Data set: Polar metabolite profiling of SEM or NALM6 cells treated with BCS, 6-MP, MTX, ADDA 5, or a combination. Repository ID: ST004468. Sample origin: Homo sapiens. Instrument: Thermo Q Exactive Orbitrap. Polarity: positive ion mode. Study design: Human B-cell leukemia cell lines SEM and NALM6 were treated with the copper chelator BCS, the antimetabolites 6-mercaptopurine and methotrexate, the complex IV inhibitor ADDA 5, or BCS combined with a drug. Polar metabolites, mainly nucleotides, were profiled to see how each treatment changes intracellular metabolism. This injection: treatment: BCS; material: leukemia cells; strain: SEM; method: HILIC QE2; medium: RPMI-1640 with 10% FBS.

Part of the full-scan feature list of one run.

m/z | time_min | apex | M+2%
173.092 | 5.33 | 8.4e6 | -
111.055 | 5.33 | 2.1e6 | -
98.071 | 5.42 | 4.1e7 | -
85.076 | 5.42 | 2.5e7 | -
140.082 | 5.42 | 6.6e6 | -
124.087 | 5.45 | 1.7e8 | -
167.093 | 5.45 | 3.3e6 | -
110.071 | 5.45 | 2.5e6 | -
92.110 | 5.45 | 1.7e6 | -
132.102 | 5.49 | 1.0e7 | -
139.119 | 5.49 | 5.0e6 | -
86.096 | 5.57 | 4.2e6 | -
192.086 | 5.57 | 3.0e6 | -
809.976 | 5.64 | 1.0e7 | -
416.000 | 5.64 | 7.4e6 | 2
83.060 | 5.64 | 4.3e6 | -
811.974 | 5.64 | 2.3e6 | 11
98.071 | 5.66 | 3.9e7 | -
255.043 | 5.66 | 1.3e7 | 4
316.041 | 5.66 | 1.7e6 | 9
85.076 | 5.71 | 1.1e7 | -
86.096 | 5.76 | 4.5e6 | -
92.110 | 5.76 | 1.9e6 | -
98.071 | 5.83 | 4.0e7 | -
415.097 | 5.83 | 9.6e6 | 4
287.087 | 5.83 | 2.7e6 | -
85.076 | 5.86 | 2.0e7 | -
438.059 | 5.86 | 4.8e6 | 3
301.048 | 5.86 | 3.7e6 | 4
132.102 | 5.88 | 2.7e7 | -
139.119 | 5.88 | 1.3e7 | -
86.096 | 5.88 | 1.1e7 | -
118.086 | 5.88 | 5.5e6 | -
92.110 | 5.88 | 5.2e6 | -
120.065 | 5.88 | 2.5e6 | -
124.087 | 5.91 | 1.9e8 | -
81.045 | 5.93 | 3.4e6 | -
99.075 | 5.93 | 2.0e6 | -
100.063 | 5.93 | 1.8e6 | -
122.071 | 6.03 | 5.8e6 | -
149.082 | 6.03 | 3.5e6 | -
101.071 | 6.05 | 1.6e7 | -
140.082 | 6.05 | 8.0e6 | -
126.102 | 6.05 | 4.9e6 | -
83.060 | 6.05 | 4.6e6 | -
142.097 | 6.05 | 4.4e6 | -
87.092 | 6.05 | 3.3e6 | -
99.055 | 6.05 | 2.7e6 | -
111.092 | 6.05 | 2.7e6 | -
97.076 | 6.05 | 2.6e6 | -
128.118 | 6.05 | 2.4e6 | -
76.039 | 6.05 | 1.7e6 | -
125.090 | 6.10 | 1.3e7 | -
132.102 | 6.13 | 8.1e6 | -
139.119 | 6.13 | 3.9e6 | -
86.096 | 6.13 | 3.9e6 | -
103.087 | 6.13 | 2.3e6 | -
119.081 | 6.13 | 1.9e6 | -
83.060 | 6.17 | 4.0e6 | -
125.090 | 6.27 | 5.0e6 | -
102.055 | 6.30 | 3.9e7 | 3
156.072 | 6.30 | 2.2e7 | -
120.065 | 6.30 | 2.0e7 | -
203.103 | 6.30 | 1.3e7 | 14
150.058 | 6.30 | 1.1e7 | 5
138.049 | 6.30 | 8.6e6 | -
98.071 | 6.30 | 6.9e6 | -
133.032 | 6.30 | 5.0e6 | 4
188.071 | 6.30 | 3.9e6 | 11
185.092 | 6.30 | 3.5e6 | -
90.055 | 6.30 | 2.9e6 | -
438.059 | 6.30 | 2.8e6 | -
418.960 | 6.30 | 2.3e6 | -
231.097 | 6.30 | 2.1e6 | -
199.107 | 6.30 | 2.0e6 | -
109.063 | 6.30 | 1.9e6 | -
415.097 | 6.30 | 1.9e6 | -
85.076 | 6.34 | 8.5e6 | -
125.090 | 6.42 | 9.6e6 | -
149.082 | 6.42 | 1.9e6 | -
98.071 | 6.47 | 2.3e7 | -
85.076 | 6.47 | 2.0e7 | -
126.102 | 6.47 | 2.9e6 | -
142.097 | 6.47 | 1.9e6 | -
141.066 | 6.49 | 7.8e6 | -
81.045 | 6.51 | 2.2e6 | -
101.071 | 6.54 | 8.3e6 | -
122.071 | 6.54 | 3.2e6 | -
120.065 | 6.56 | 1.5e7 | -
159.076 | 6.56 | 5.3e6 | -
150.058 | 6.56 | 2.0e6 | -
141.066 | 6.59 | 4.8e6 | -
112.087 | 6.59 | 2.2e6 | -
232.081 | 6.66 | 4.0e6 | -
214.071 | 6.66 | 2.7e6 | -
380.090 | 6.66 | 1.8e6 | -
101.071 | 6.71 | 4.0e6 | -
140.082 | 6.71 | 2.9e6 | -
124.087 | 6.81 | 1.1e8 | -
98.071 | 6.81 | 3.0e7 | -
81.045 | 6.81 | 1.8e6 | -
118.123 | 6.84 | 5.2e6 | -
250.092 | 6.84 | 2.9e6 | -
102.055 | 6.98 | 7.1e6 | -
158.154 | 6.98 | 1.9e6 | -
118.086 | 7.03 | 5.5e6 | -
222.097 | 7.03 | 4.3e6 | 6
212.095 | 7.03 | 3.1e6 | -
124.100 | 7.03 | 3.0e6 | -
84.044 | 7.06 | 1.8e6 | -
117.074 | 7.06 | 1.7e6 | -
121.069 | 7.11 | 2.2e6 | -
287.087 | 7.18 | 6.7e6 | -
116.071 | 7.21 | 1.8e8 | -
120.065 | 7.21 | 4.7e7 | -
122.084 | 7.21 | 2.6e7 | -
70.065 | 7.21 | 4.0e6 | -
83.060 | 7.21 | 1.8e6 | -
157.061 | 7.23 | 1.2e7 | -
139.050 | 7.23 | 5.7e6 | -
127.050 | 7.23 | 2.3e6 | -
75.076 | 7.23 | 1.8e6 | -
124.087 | 7.28 | 5.8e7 | -
98.071 | 7.30 | 1.7e7 | -
122.084 | 7.35 | 2.1e7 | -
275.087 | 7.35 | 1.4e7 | 2
257.076 | 7.35 | 1.2e7 | -
157.061 | 7.35 | 9.8e6 | -
117.074 | 7.35 | 8.0e6 | -
139.050 | 7.35 | 7.2e6 | -
229.082 | 7.35 | 4.0e6 | -
276.071 | 7.35 | 4.0e6 | -
70.065 | 7.35 | 3.6e6 | -
387.102 | 7.35 | 2.0e6 | -
378.139 | 7.45 | 6.1e6 | 4
247.092 | 7.45 | 4.6e6 | -
192.087 | 7.45 | 2.8e6 | 6
382.133 | 7.45 | 2.7e6 | -
220.081 | 7.45 | 1.7e6 | -
263.076 | 7.48 | 5.5e7 | 2
245.065 | 7.48 | 2.9e7 | 1
115.039 | 7.48 | 4.6e6 | -
206.102 | 7.48 | 4.4e6 | -
130.067 | 7.48 | 3.1e6 | -
187.071 | 7.48 | 2.7e6 | -
444.149 | 7.48 | 1.9e6 | -
256.092 | 7.50 | 2.5e7 | 1
192.108 | 7.50 | 1.8e7 | -
182.081 | 7.50 | 1.3e7 | -
136.076 | 7.50 | 6.4e6 | -
145.100 | 7.50 | 6.2e6 | -
174.085 | 7.50 | 5.5e6 | -
165.055 | 7.50 | 4.4e6 | -
285.057 | 7.50 | 3.3e6 | -
212.103 | 7.50 | 3.3e6 | -
303.082 | 7.50 | 2.5e6 | -
123.044 | 7.50 | 2.3e6 | -
454.176 | 7.50 | 2.3e6 | -
127.076 | 7.50 | 2.0e6 | -
227.055 | 7.50 | 1.7e6 | -
124.087 | 7.55 | 3.1e7 | -
189.087 | 7.60 | 1.3e7 | -
171.076 | 7.60 | 6.5e6 | -
217.082 | 7.60 | 3.3e6 | -
201.051 | 7.62 | 2.0e6 | 6
153.066 | 7.62 | 1.8e6 | -
292.102 | 7.65 | 2.8e6 | -
430.091 | 7.65 | 1.9e6 | -
162.112 | 7.72 | 1.3e7 | -
250.092 | 7.74 | 7.7e6 | -
208.045 | 7.77 | 3.5e6 | -
191.102 | 7.77 | 2.9e6 | -
146.118 | 7.77 | 2.7e6 | -
190.035 | 7.77 | 2.4e6 | -
307.065 | 7.77 | 1.9e6 | -
278.086 | 7.79 | 5.4e6 | -
304.066 | 7.79 | 2.2e6 | -
222.097 | 7.82 | 1.7e6 | -
156.029 | 7.84 | 3.9e6 | -
274.103 | 7.87 | 1.0e7 | 2
230.027 | 7.87 | 5.9e6 | -
230.113 | 7.87 | 2.9e6 | -
229.082 | 7.92 | 4.3e6 | -
248.076 | 7.92 | 2.1e6 | -
120.065 | 7.94 | 1.2e7 | -
232.081 | 7.99 | 3.6e6 | -
173.056 | 7.99 | 1.9e6 | -
168.077 | 7.99 | 1.9e6 | -
249.108 | 8.01 | 1.4e7 | 1
525.146 | 8.01 | 1.9e6 | -
162.076 | 8.01 | 1.7e6 | -
329.061 | 8.04 | 8.3e6 | 3
261.108 | 8.04 | 3.9e6 | -
351.043 | 8.04 | 3.0e6 | 7
234.097 | 8.04 | 1.8e6 | -
256.045 | 8.09 | 2.4e6 | -
166.053 | 8.11 | 1.4e7 | 18
149.027 | 8.11 | 2.0e6 | -
306.129 | 8.14 | 2.2e6 | -
214.071 | 8.14 | 1.8e6 | -
204.086 | 8.16 | 3.2e6 | -
225.048 | 8.16 | 3.2e6 | -
203.066 | 8.19 | 9.1e7 | 1
185.056 | 8.19 | 5.3e7 | 1
167.045 | 8.19 | 2.9e7 | 1
137.034 | 8.19 | 2.5e7 | 1
139.050 | 8.19 | 2.7e6 | -
121.040 | 8.19 | 2.5e6 | -
155.045 | 8.23 | 7.2e6 | -
235.092 | 8.23 | 5.8e6 | -
187.071 | 8.23 | 5.0e6 | -
247.057 | 8.26 | 9.5e6 | 2
178.071 | 8.26 | 5.8e6 | -
269.039 | 8.26 | 2.5e6 | -
319.005 | 8.28 | 4.5e6 | 8
217.082 | 8.31 | 1.1e7 | -
323.012 | 8.31 | 7.1e6 | 9
192.050 | 8.33 | 8.7e7 | 1
359.071 | 8.38 | 3.6e6 | -
202.035 | 8.45 | 2.0e7 | -
257.076 | 8.48 | 7.0e6 | -
116.071 | 8.50 | 8.6e6 | -
304.066 | 8.50 | 5.9e6 | -
201.087 | 8.50 | 4.4e6 | -
319.076 | 8.50 | 3.2e6 | -
231.097 | 8.50 | 2.5e6 | -
191.102 | 8.50 | 2.1e6 | -
277.102 | 8.50 | 1.7e6 | -
165.087 | 8.53 | 1.7e7 | -
219.097 | 8.53 | 1.3e7 | -
263.087 | 8.53 | 2.7e6 | -
148.060 | 8.53 | 2.7e6 | -
294.081 | 8.55 | 3.9e6 | -
322.076 | 8.55 | 3.2e6 | -
238.092 | 8.55 | 2.7e6 | 7
264.071 | 8.55 | 1.8e6 | -
293.097 | 8.57 | 4.3e6 | -
232.042 | 8.57 | 2.9e6 | -
194.066 | 8.57 | 2.9e6 | 11
147.029 | 8.57 | 2.5e6 | -
212.095 | 8.60 | 1.3e7 | -
174.040 | 8.60 | 6.4e6 | -
713.065 | 8.62 | 4.2e6 | 77
711.068 | 8.62 | 3.3e6 | -
338.049 | 8.62 | 2.3e6 | -
340.046 | 8.62 | 1.9e6 | -
717.059 | 8.62 | 1.9e6 | -
709.071 | 8.62 | 1.8e6 | -
120.065 | 8.65 | 2.7e7 | -
102.055 | 8.65 | 7.8e6 | -
132.076 | 8.65 | 5.7e6 | -
107.065 | 8.65 | 2.0e6 | -
78.067 | 8.65 | 1.8e6 | -
203.066 | 8.67 | 9.1e7 | 1
185.056 | 8.67 | 3.0e7 | 1
233.076 | 8.67 | 2.0e7 | 1
125.076 | 8.67 | 1.1e7 | -
167.045 | 8.67 | 1.1e7 | -
215.066 | 8.67 | 8.0e6 | -
116.071 | 8.67 | 4.5e6 | -
225.048 | 8.67 | 3.3e6 | 5
74.060 | 8.67 | 3.1e6 | -
197.056 | 8.67 | 2.0e6 | -
132.065 | 8.70 | 1.5e8 | 1
133.069 | 8.70 | 9.2e6 | -
86.060 | 8.70 | 6.1e6 | -
114.055 | 8.70 | 1.8e6 | -
441.162 | 8.75 | 2.8e7 | 4
132.076 | 8.75 | 1.3e7 | -
258.110 | 8.79 | 1.8e8 | 1
251.123 | 8.79 | 1.7e6 | -
165.088 | 8.82 | 1.3e7 | -
156.077 | 8.82 | 9.2e6 | -
116.071 | 8.84 | 3.2e6 | -
104.107 | 8.87 | 1.3e7 | -
94.062 | 8.89 | 3.2e6 | -
118.079 | 8.89 | 2.8e6 | -
90.055 | 8.89 | 2.4e6 | -
170.058 | 8.94 | 1.3e7 | -
430.108 | 8.94 | 3.4e6 | 4
367.037 | 8.94 | 2.7e6 | -
345.056 | 8.97 | 8.8e6 | -
268.102 | 8.97 | 1.9e6 | -
323.094 | 8.97 | 1.8e6 | -
348.070 | 8.99 | 5.0e6 | -
101.071 | 9.06 | 4.3e6 | -
146.092 | 9.06 | 3.3e6 | -
664.115 | 9.09 | 1.3e7 | 6
249.108 | 9.09 | 6.8e6 | -
84.044 | 9.11 | 2.4e7 | -
171.076 | 9.14 | 9.0e6 | -
126.022 | 9.16 | 2.0e7 | 4
130.044 | 9.16 | 2.6e6 | -
130.054 | 9.16 | 2.1e6 | -
84.044 | 9.19 | 3.0e7 | -
130.050 | 9.21 | 4.4e8 | 1
147.076 | 9.21 | 4.2e8 | 1
101.071 | 9.21 | 1.1e7 | -
148.073 | 9.21 | 3.1e6 | -
131.053 | 9.23 | 2.6e7 | 10
232.081 | 9.23 | 2.8e6 | -
233.076 | 9.28 | 7.9e6 | -
177.039 | 9.33 | 5.7e6 | 16
116.034 | 9.36 | 3.8e6 | -
133.061 | 9.38 | 7.3e7 | 1
263.087 | 9.38 | 5.6e7 | 1
87.055 | 9.38 | 8.5e6 | -
245.076 | 9.38 | 7.6e6 | -
215.066 | 9.38 | 1.7e6 | -
361.056 | 9.41 | 4.9e6 | -
333.086 | 9.43 | 3.0e7 | 4
347.071 | 9.43 | 9.1e6 | -
191.066 | 9.43 | 6.7e6 | -
329.061 | 9.43 | 6.4e6 | -
257.076 | 9.43 | 5.7e6 | -
106.050 | 9.43 | 5.2e6 | -
336.090 | 9.43 | 3.1e6 | -
383.038 | 9.43 | 2.8e6 | -
104.071 | 9.43 | 2.7e6 | -
321.092 | 9.43 | 2.4e6 | -
210.061 | 9.43 | 1.9e6 | -
239.066 | 9.43 | 1.7e6 | -
294.081 | 9.45 | 8.0e6 | -
250.092 | 9.45 | 5.7e6 | -
224.076 | 9.45 | 2.5e6 | -
276.071 | 9.45 | 2.4e6 | -
149.064 | 9.48 | 8.2e6 | -
252.107 | 9.53 | 2.5e6 | -
84.044 | 9.55 | 2.6e7 | -
148.060 | 9.58 | 2.7e8 | 1
102.055 | 9.58 | 2.1e7 | -
154.074 | 9.58 | 3.8e6 | -
84.044 | 9.60 | 2.6e7 | -
125.000 | 9.60 | 4.4e6 | -
180.087 | 9.60 | 4.1e6 | -
162.076 | 9.62 | 1.3e7 | -
144.065 | 9.62 | 2.1e6 | -
206.055 | 9.65 | 3.7e6 | -
184.073 | 9.67 | 7.3e8 | 1
125.000 | 9.67 | 5.7e6 | -
185.071 | 9.67 | 2.7e6 | -
367.138 | 9.70 | 4.6e7 | 2
399.143 | 9.70 | 6.9e6 | -
184.066 | 9.72 | 4.4e6 | -
184.062 | 9.72 | 1.7e6 | -
262.050 | 9.75 | 6.3e6 | 4
350.071 | 9.77 | 2.2e6 | -
263.087 | 9.82 | 8.0e6 | -
688.133 | 9.82 | 4.9e6 | 13
134.045 | 9.82 | 2.0e6 | -
508.072 | 9.87 | 1.2e7 | -
527.051 | 9.87 | 1.9e6 | -
505.069 | 9.89 | 1.1e8 | 8
120.065 | 9.89 | 2.1e6 | -
306.074 | 9.89 | 1.9e6 | -
131.118 | 9.92 | 2.2e6 | -
419.081 | 9.92 | 2.1e6 | -
173.021 | 9.94 | 9.3e6 | 2
98.984 | 9.94 | 5.7e6 | -
196.060 | 9.94 | 3.5e6 | -
321.092 | 9.97 | 9.0e6 | 3
329.061 | 9.97 | 2.7e6 | -
477.080 | 9.99 | 2.3e7 | 3
459.070 | 9.99 | 7.6e6 | 4
275.087 | 9.99 | 5.1e6 | -
250.092 | 10.04 | 1.2e7 | 2
428.036 | 10.09 | 6.2e6 | -
230.066 | 10.16 | 2.3e6 | -
166.071 | 10.18 | 2.6e8 | 1
120.065 | 10.18 | 8.7e6 | -
320.108 | 10.18 | 5.3e6 | 5
608.088 | 10.21 | 3.4e6 | 6
166.064 | 10.23 | 1.8e6 | -
293.097 | 10.31 | 1.1e7 | 2
294.081 | 10.31 | 1.8e6 | -
210.061 | 10.33 | 1.0e7 | 2
192.050 | 10.33 | 8.8e6 | -
322.076 | 10.33 | 1.9e6 | -
191.066 | 10.36 | 6.4e6 | -
233.026 | 10.36 | 3.5e6 | -
174.040 | 10.36 | 2.5e6 | -
231.097 | 10.36 | 2.3e6 | -
329.061 | 10.38 | 2.9e6 | -
350.071 | 10.40 | 5.9e6 | 3
332.060 | 10.40 | 2.1e6 | -
390.063 | 10.40 | 2.0e6 | -
291.082 | 10.43 | 3.2e6 | -
204.050 | 10.48 | 5.3e6 | -
231.011 | 10.53 | 6.1e6 | -
314.107 | 10.55 | 2.6e6 | -
296.097 | 10.58 | 1.9e6 | -
263.123 | 10.60 | 4.8e6 | -
118.086 | 10.75 | 2.5e6 | -
347.071 | 10.82 | 9.2e6 | 3
369.053 | 10.82 | 4.1e6 | 3
391.097 | 10.95 | 3.3e6 | 8
340.087 | 10.97 | 9.8e6 | 3
313.066 | 11.04 | 2.2e6 | -
210.061 | 11.09 | 1.4e7 | 1
508.002 | 11.12 | 2.4e7 | 3
